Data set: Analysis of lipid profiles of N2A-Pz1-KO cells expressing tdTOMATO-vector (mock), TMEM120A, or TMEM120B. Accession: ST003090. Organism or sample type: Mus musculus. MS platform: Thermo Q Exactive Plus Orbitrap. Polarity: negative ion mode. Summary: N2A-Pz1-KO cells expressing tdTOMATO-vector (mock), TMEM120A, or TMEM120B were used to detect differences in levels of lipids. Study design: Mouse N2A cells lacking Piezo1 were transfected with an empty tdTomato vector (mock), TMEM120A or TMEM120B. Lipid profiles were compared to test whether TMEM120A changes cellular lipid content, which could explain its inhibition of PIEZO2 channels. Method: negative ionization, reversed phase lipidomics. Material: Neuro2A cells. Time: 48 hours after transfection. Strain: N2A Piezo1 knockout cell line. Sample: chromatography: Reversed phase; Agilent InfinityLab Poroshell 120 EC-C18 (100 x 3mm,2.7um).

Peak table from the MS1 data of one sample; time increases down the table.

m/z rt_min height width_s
591.6086 16.28 5.7e4 12
743.7659 16.29 9.9e4 17
941.7632 16.29 9.1e4 13
951.8282 16.32 1.7e5 11
731.7664 16.32 1.4e5 19
286.0390 16.32 6.8e4 6
961.8963 16.33 6.5e4 10
745.7818 16.36 2.1e5 19
623.9178 16.37 2.8e5 444
1096.8932 16.37 1.2e5 24
732.7694 16.37 9.6e4 17
729.7503 16.37 6.6e4 18
201.1134 16.39 5.8e4 203
744.7692 16.39 5.6e4 17
255.2261 16.41 7.2e4 22
823.7419 16.42 8.0e4 11
825.7130 16.44 1.0e5 9
911.7739 16.44 6.3e4 13
875.7744 16.45 3.6e5 11
852.7338 16.45 9.4e4 11
619.9234 16.45 5.9e4 235
759.7991 16.46 8.4e4 26
1071.8813 16.46 7.1e4 24
1097.8965 16.49 1.1e5 21
902.8576 16.50 9.3e4 11
255.2401 16.50 7.0e4 68
286.0391 16.50 6.5e4 5
283.2724 16.50 6.2e4 51
1055.8520 16.53 5.6e4 14
995.8444 16.54 1.8e5 14
928.8728 16.56 2.7e5 11
970.7974 16.56 6.1e4 11
953.8437 16.57 1.4e5 11
283.2561 16.58 7.1e4 33
979.8588 16.60 1.1e5 12
996.8126 16.60 9.0e4 15
969.7939 16.60 8.3e4 15
954.8900 16.61 7.9e4 12
200.9975 16.63 7.2e4 123
277.1810 16.64 2.8e5 465
